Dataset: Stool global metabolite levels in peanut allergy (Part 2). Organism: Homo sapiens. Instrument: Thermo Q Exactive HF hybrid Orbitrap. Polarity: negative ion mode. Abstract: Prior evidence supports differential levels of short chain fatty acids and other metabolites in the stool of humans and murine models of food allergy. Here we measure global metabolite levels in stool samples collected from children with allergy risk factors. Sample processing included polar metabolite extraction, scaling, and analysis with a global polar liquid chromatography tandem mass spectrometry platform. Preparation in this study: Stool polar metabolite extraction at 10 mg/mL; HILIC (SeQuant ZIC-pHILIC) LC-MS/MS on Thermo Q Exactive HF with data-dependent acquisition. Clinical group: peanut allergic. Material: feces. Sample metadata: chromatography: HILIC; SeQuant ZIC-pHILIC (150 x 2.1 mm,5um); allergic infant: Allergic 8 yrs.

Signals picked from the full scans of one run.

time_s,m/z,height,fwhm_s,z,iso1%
501,175.0242,1.3e5,15,-,-
501,116.0709,1.0e5,43,-,-
501,256.0824,7.5e4,35,-,-
501,157.0863,5.6e4,56,-,-
501,98.0238,4.9e4,13,-,-
501,307.1662,4.8e4,15,-,-
501,256.0937,4.6e4,13,-,-
501,158.0279,4.2e4,13,-,-
502,151.0394,9.8e4,18,-,-
502,133.0670,5.0e4,28,-,-
502,138.0554,4.9e4,23,-,-
502,166.0502,4.7e4,23,-,-
502,413.0997,4.7e4,9,-,-
502,343.2124,4.1e4,23,-,-
504,155.0456,1.2e5,18,-,-
504,172.0069,1.0e5,15,-,-
504,108.0494,8.8e4,17,-,-
504,128.0346,8.7e4,14,-,-
504,116.9276,6.3e4,9,-,-
504,427.1360,6.0e4,15,-,-
504,144.0450,5.2e4,13,-,-
504,175.0270,4.8e4,17,-,-
504,180.0772,4.4e4,16,-,-
505,241.0418,1.6e5,17,-,-
505,137.0706,8.4e4,7,-,-
505,247.0645,7.5e4,22,-,-
505,129.0549,7.1e4,15,-,-
505,207.0869,6.6e4,21,-,-
505,132.4071,6.4e4,17,-,-
505,402.1560,4.5e4,13,-,-
505,184.0245,4.4e4,13,-,-
505,123.9014,4.3e4,7,-,-
507,243.0510,1.7e5,16,-,-
507,241.1743,1.7e5,12,1,9
507,90.0267,6.8e4,13,-,-
507,121.0574,6.0e4,13,-,-
507,193.0174,5.5e4,15,-,-
507,428.1406,5.3e4,15,-,-
507,87.0078,5.2e4,47,-,-
507,215.0671,4.8e4,12,-,-
508,241.1761,2.1e5,9,1,7
508,287.0772,2.0e5,31,1,20
508,399.1408,1.6e5,10,-,-
508,201.0511,1.4e5,14,-,-
508,113.0235,1.4e5,19,-,-
508,358.0791,1.2e5,14,1,33
508,275.1502,1.0e5,17,-,-
508,259.0820,1.0e5,23,-,-
508,214.0716,7.9e4,25,-,-
508,312.1089,5.2e4,8,-,-
508,206.0663,4.8e4,18,-,-
508,168.0772,4.8e4,15,-,-
509,188.0559,2.6e5,19,-,-
509,253.0716,1.8e5,17,-,-
509,147.0657,1.2e5,16,-,-
509,393.1414,1.1e5,13,-,-
509,157.0599,9.3e4,9,-,-
509,483.2238,7.0e4,13,-,-
509,315.0584,6.5e4,8,-,-
509,171.0407,6.4e4,20,-,-
509,462.1980,5.3e4,15,-,-
509,291.0730,5.3e4,19,-,-
509,287.1243,5.3e4,12,-,-
509,122.0240,5.2e4,7,-,-
509,310.0790,5.1e4,9,-,-
509,161.0084,5.0e4,9,-,-
509,103.9981,5.0e4,12,-,-
509,281.0875,4.9e4,12,-,-
509,340.1874,4.8e4,17,-,-
509,114.9354,4.5e4,38,-,-
509,140.0488,4.5e4,8,-,-
509,155.5500,4.4e4,10,-,-
509,127.0757,4.3e4,12,-,-
509,193.0350,4.2e4,22,-,-
511,71.0127,2.0e5,26,-,-
511,131.0342,2.0e5,24,-,-
511,101.0234,2.0e5,18,-,-
511,241.0395,1.7e5,11,-,-
511,143.1072,1.3e5,37,-,-
511,189.0875,1.2e5,19,-,-
511,289.0928,1.0e5,28,-,-
511,261.0615,9.8e4,19,-,-
511,331.0892,7.1e4,17,-,-
511,263.0903,6.1e4,12,-,-
511,115.0393,6.0e4,42,-,-
511,142.4109,5.5e4,21,-,-
511,839.3392,4.4e4,31,-,-
512,75.0076,2.4e5,13,-,-
512,189.0764,1.6e5,32,-,-
512,198.1075,8.8e4,32,-,-
512,144.5308,8.7e4,14,-,-
512,131.0707,7.0e4,27,-,-
512,235.0390,6.6e4,36,-,-
512,120.0255,6.3e4,16,-,-
512,257.1027,6.3e4,25,-,-
512,205.0348,5.2e4,38,-,-
512,108.0190,5.0e4,10,-,-
512,114.0185,4.7e4,11,-,-
512,143.0705,4.5e4,15,-,-
512,94.9627,4.2e4,66,-,-
